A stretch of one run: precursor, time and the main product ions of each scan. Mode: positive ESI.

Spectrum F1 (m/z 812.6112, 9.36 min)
60-100% at m/z 810.1160,809.6151.
25-60% at m/z 810.6169,173.1527.
5-25% at m/z 809.5035,808.6841,804.0997,670.9894,669.9667,365.1388,231.1922,161.1369,117.0907,115.1103.

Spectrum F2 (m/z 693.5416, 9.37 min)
60-100% at m/z 691.5059,686.0206,685.5090,685.0164,175.1328,173.1548.
25-60% at m/z 691.6229,688.4994,676.6875,656.4810,348.9128,311.2946,269.8598,192.9444.

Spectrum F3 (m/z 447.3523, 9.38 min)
60-100% at m/z 149.0234.
25-60% at m/z 167.0340.
5-25% at m/z 365.1252,307.1850,195.1211,192.9451,168.0334,150.0251,141.1638,121.0250,107.9671,98.9161.
0-5% at m/z 133.0833,94.0345.

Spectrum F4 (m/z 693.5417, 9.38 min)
60-100% at m/z 685.5123,685.0212,173.1553,117.0892.
25-60% at m/z 691.5015,690.8958,689.9904,686.0296,308.2410,233.1756,231.1938,175.1302,115.1107.
5-25% at m/z 407.2991.

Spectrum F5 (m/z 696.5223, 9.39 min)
60-100% at m/z 694.0322,693.5303.
25-60% at m/z 694.5305.
5-25% at m/z 686.0129,685.5150,685.0106,233.1770,173.1537,115.1112.
0-5% at m/z 687.4843,686.5328,369.2588,231.1961,157.1243.

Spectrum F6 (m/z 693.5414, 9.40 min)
60-100% at m/z 685.5190,685.0188,173.1523.
25-60% at m/z 687.4946,686.0153,233.1737,231.1930,118.0922,117.0898,115.1128.
5-25% at m/z 445.3112,414.8166,327.7577,270.2228.

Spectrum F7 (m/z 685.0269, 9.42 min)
60-100% at m/z 298.7392,269.7169,173.1530.
25-60% at m/z 681.9525,681.5050,510.8971,356.7761,327.7606,272.1978,233.1722,231.1934,175.1318,115.1110.
5-25% at m/z 429.2787.

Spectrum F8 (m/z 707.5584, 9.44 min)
60-100% at m/z 704.9953,703.9962.
25-60% at m/z 706.0139,704.4973,365.1367,323.2885,255.2332.
5-25% at m/z 705.8227,705.4966,454.7704,283.2639,270.9327,227.1972,173.1525.

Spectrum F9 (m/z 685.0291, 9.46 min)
60-100% at m/z 231.1966,173.1541.
25-60% at m/z 356.7802,327.7607,298.7380,289.2375,269.7186,115.1113.
5-25% at m/z 385.8050,299.2422,272.1954,241.2009,175.1323,117.0904.

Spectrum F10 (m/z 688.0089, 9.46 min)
60-100% at m/z 685.5190,685.0162,173.1533.
25-60% at m/z 688.0005,686.0203,298.7393,231.1940.
5-25% at m/z 327.7610,289.2353,272.1940,270.2213,269.7194,117.0907,115.1111.

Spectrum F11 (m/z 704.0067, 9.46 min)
60-100% at m/z 699.9953.
25-60% at m/z 701.5471,700.9922,700.4973,695.9840,669.9467,309.2767,307.2647,233.1707,173.1535,133.0926.
5-25% at m/z 699.0433,695.4841,191.0025.

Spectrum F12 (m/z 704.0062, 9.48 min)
60-100% at m/z 703.9974.
5-25% at m/z 701.5428,701.4890,701.0108,700.9975,700.4943,699.9921,695.4874,685.0139,365.1356,309.2808,173.1536,117.0920.
0-5% at m/z 115.1106.

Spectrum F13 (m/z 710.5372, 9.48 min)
60-100% at m/z 708.0475,707.5450.
25-60% at m/z 708.5474.
5-25% at m/z 708.4794,707.9752,707.4828,706.9744,706.4736,699.5327,685.0184,365.1369,173.1526,117.0894,115.1115.

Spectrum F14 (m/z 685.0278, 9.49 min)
60-100% at m/z 685.0181,173.1531.
25-60% at m/z 231.1958.
5-25% at m/z 357.2827,328.2611,327.7628,301.2168,298.7408,289.2371,269.7180,233.1734,174.1563,117.0905,115.1112.

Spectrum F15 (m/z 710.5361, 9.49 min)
60-100% at m/z 708.0468,707.5444.
25-60% at m/z 710.5269,708.5508,707.4813.
5-25% at m/z 707.9750,706.9774,706.4722,685.5204,117.0906,115.1140.
0-5% at m/z 708.4785,699.5294,231.1974.

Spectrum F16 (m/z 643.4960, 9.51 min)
60-100% at m/z 643.4875.
5-25% at m/z 641.5026,638.4618,633.9409,598.4559,597.9614,400.2558,356.7812,327.7630,307.7489,298.7384,269.7213,211.1275,173.1514.

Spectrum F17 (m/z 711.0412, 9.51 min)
60-100% at m/z 708.0480,707.5476.
25-60% at m/z 708.5494,707.4711.
5-25% at m/z 709.0489,707.9792,706.9759,370.7921,365.1311,289.2371,231.1944,175.1312,173.1524,115.1102.

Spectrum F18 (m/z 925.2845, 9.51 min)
60-100% at m/z 922.0073.
25-60% at m/z 923.0135.
5-25% at m/z 790.9916,789.9857,698.4929,678.9803,677.9758,565.9623,371.1033,321.9353,319.9316,285.0123,247.9313,245.9407.

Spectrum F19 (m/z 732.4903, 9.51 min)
60-100% at m/z 698.9898,698.4871.
25-60% at m/z 732.4811,730.5408,699.4981.
5-25% at m/z 730.0454,713.9796,700.5016,699.0561,691.4548,667.8567,562.7643,476.3809,232.1121.

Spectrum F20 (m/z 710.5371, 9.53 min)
60-100% at m/z 708.0478,707.5477.
25-60% at m/z 710.5273,708.5492,706.9767.
5-25% at m/z 708.4911,707.9758,707.4724,706.4788,699.5188,365.1324,231.1897,173.1508.
0-5% at m/z 700.0341.

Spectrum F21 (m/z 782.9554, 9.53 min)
60-100% at m/z 698.9855,698.4821.
25-60% at m/z 699.4859.
5-25% at m/z 779.5460,774.7905,710.4513,700.5152,700.4740,699.9927,697.9842,697.5027,697.0108,445.8364,157.0569.

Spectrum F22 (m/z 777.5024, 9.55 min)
60-100% at m/z 698.9860,698.4878.
25-60% at m/z 699.4849,696.5049,696.0040.
5-25% at m/z 775.5540,775.0560,699.9976,697.5087,697.0044,694.0338,693.5225,206.1394,191.9073.

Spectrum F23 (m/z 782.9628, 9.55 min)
60-100% at m/z 698.9878,698.4824.
25-60% at m/z 699.4902.
5-25% at m/z 782.9644,699.9928,699.8239,698.4143,655.8116,589.9015,432.7544,311.2992,297.2854,283.2674,184.1382.

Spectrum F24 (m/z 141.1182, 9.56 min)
60-100% at m/z 112.0863.
5-25% at m/z 126.9784,123.1057,113.0888,98.0739.

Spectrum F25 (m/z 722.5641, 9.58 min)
60-100% at m/z 714.0458,705.5004,283.2604,270.2163,115.1127.
25-60% at m/z 720.4713,720.2784,720.0333,719.5284,387.2743,231.1911,175.1376,173.1550,115.0727.

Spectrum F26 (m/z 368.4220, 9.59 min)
60-100% at m/z 368.4239.
25-60% at m/z 366.1404.
5-25% at m/z 349.2935,284.8161,263.9197,244.0973,158.9588.

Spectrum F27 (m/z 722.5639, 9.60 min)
60-100% at m/z 722.5541.
5-25% at m/z 173.1548,117.0915,115.1105.
0-5% at m/z 720.6211,720.6035,720.5326,371.2269,283.2622,282.2502,233.1777,231.1976,185.1378,174.1591.

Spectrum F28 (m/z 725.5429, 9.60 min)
60-100% at m/z 723.0527,722.5518.
25-60% at m/z 725.5322,723.5548.
5-25% at m/z 723.9969,720.5988,715.0394,311.2222,233.1754,231.1928,175.1326,173.1520,117.0905,115.1127.

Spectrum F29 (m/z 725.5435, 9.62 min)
60-100% at m/z 723.0540,722.5512.
25-60% at m/z 725.5341,723.5549.
5-25% at m/z 714.5408,231.1950,173.1516.
0-5% at m/z 717.5193,716.5222,715.0391,714.0370,175.1311,117.0908,115.1114.

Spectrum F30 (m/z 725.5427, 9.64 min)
60-100% at m/z 723.0531,722.5527.
25-60% at m/z 725.5329,723.5545.
5-25% at m/z 173.1528.
0-5% at m/z 715.0395,714.5421,714.0357,291.2174,231.1982,175.1301,117.0911,115.1113.

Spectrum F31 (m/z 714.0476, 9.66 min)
60-100% at m/z 714.0394.
25-60% at m/z 269.7168,173.1544.
5-25% at m/z 367.2686,356.7748,347.2753,328.2623,327.7647,299.2425,298.7408,289.2383,231.1948,117.0898,115.1107.

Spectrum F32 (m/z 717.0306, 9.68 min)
60-100% at m/z 714.5388,714.0396.
25-60% at m/z 717.0219,715.0408,231.1930,173.1526,117.0908,115.1122.
5-25% at m/z 349.2574,327.7574,289.2330,269.7197,233.1741,174.1581.

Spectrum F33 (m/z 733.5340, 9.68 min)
60-100% at m/z 731.5546,731.0162,730.5399,730.0092,729.5165,630.7263,173.1535,117.0927,115.1111.
25-60% at m/z 727.5156,725.5060,175.1311,108.0845,107.0843.

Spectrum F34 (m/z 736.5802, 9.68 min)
60-100% at m/z 734.0173,733.5154.
25-60% at m/z 733.0233,115.1129.
5-25% at m/z 735.0206,734.9435,734.5239,730.7850,697.9790,417.2862,271.1256,255.2297,173.1550,171.1342.

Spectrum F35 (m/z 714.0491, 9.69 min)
60-100% at m/z 233.1738,231.1959,173.1533,115.1116.
25-60% at m/z 327.7566,298.7396,269.7173,243.1728,117.0910.
5-25% at m/z 299.2402,291.2214,272.6959,175.1319,174.1570.

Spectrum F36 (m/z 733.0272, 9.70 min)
60-100% at m/z 729.5140,729.0126.
25-60% at m/z 730.5519,730.5063,730.0149,728.5085,721.5431,501.3072,231.1932,214.9696,174.1585,173.1507,115.1101,99.0802.

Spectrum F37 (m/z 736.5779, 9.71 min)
60-100% at m/z 736.5695.
25-60% at m/z 734.0179,733.5182,733.0175.
5-25% at m/z 735.0247,734.5208,725.5033,675.4515,231.1936,173.1531,117.0920,115.1108.
0-5% at m/z 231.1578,116.1157.

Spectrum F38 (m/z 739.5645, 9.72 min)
60-100% at m/z 737.5666,737.0683,736.5659.
25-60% at m/z 736.4930,735.9921,735.4912.
5-25% at m/z 737.9830,735.8674,729.0446,714.0332,231.1927,173.1551,117.0919,115.1110.

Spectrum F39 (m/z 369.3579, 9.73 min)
60-100% at m/z 369.3544.
25-60% at m/z 107.9688.
5-25% at m/z 367.1406,324.3255,287.2736,259.2480,191.9019,191.1710,178.9947,162.1354,161.1344,147.1190,133.0979,109.1017.

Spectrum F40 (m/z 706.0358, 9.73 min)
60-100% at m/z 173.1530.
25-60% at m/z 663.4518,407.2989,365.1307,291.2104,289.2400,233.1756,232.1996,231.1958,175.1312,174.1562,117.0877.
5-25% at m/z 706.0312,290.2312.

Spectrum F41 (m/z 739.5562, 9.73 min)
60-100% at m/z 737.0695,736.5672.
25-60% at m/z 739.5493,737.5720.
5-25% at m/z 737.5067,737.0050,736.4977,735.9958,735.4932,728.5529,714.0347,231.1928,173.1518,115.1111.

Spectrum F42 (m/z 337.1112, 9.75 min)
60-100% at m/z 337.1056.
5-25% at m/z 337.2980,337.0534,336.2227.

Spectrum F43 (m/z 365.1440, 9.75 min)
60-100% at m/z 279.1524,243.0920,234.1278,149.0224,129.9842,107.9688.

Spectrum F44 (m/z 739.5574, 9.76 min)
60-100% at m/z 737.0679,736.5670.
25-60% at m/z 739.5485,737.5685,735.9930.
5-25% at m/z 738.0031,736.9956,736.4946,735.4891,728.5541,255.2294,233.1735,173.1536,117.0911.

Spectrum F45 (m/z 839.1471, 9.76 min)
60-100% at m/z 839.1364.
25-60% at m/z 727.5101,174.1568,115.1109.
5-25% at m/z 836.5535,810.4835,728.5264,394.2961,295.7039,291.2219,173.1544,133.0856,117.0913,116.1073.

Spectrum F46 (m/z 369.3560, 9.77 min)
60-100% at m/z 367.1385,324.3258,284.8040,273.2512,233.2252,201.1631,188.1609,162.1354,147.1166,141.1114,137.1041,135.1140,107.9660,105.0675.

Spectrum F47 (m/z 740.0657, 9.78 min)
60-100% at m/z 737.0706.
25-60% at m/z 738.0691,737.5707,736.5661,736.5005.
5-25% at m/z 737.5046,736.9996,736.0002,255.2362,233.1752,226.9586,214.1514,173.1543,115.1060.

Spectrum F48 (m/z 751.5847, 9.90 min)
60-100% at m/z 746.0417,743.0559,684.6699,676.8267,538.4507,488.7053,441.8301,337.8165,251.0700,233.1689,173.1538.
25-60% at m/z 398.8291,311.9205,176.1294.

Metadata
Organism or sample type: Homo sapiens
MS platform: maXis
Preparation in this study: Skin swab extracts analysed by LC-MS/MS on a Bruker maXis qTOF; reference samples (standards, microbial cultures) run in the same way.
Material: skin swab
Title: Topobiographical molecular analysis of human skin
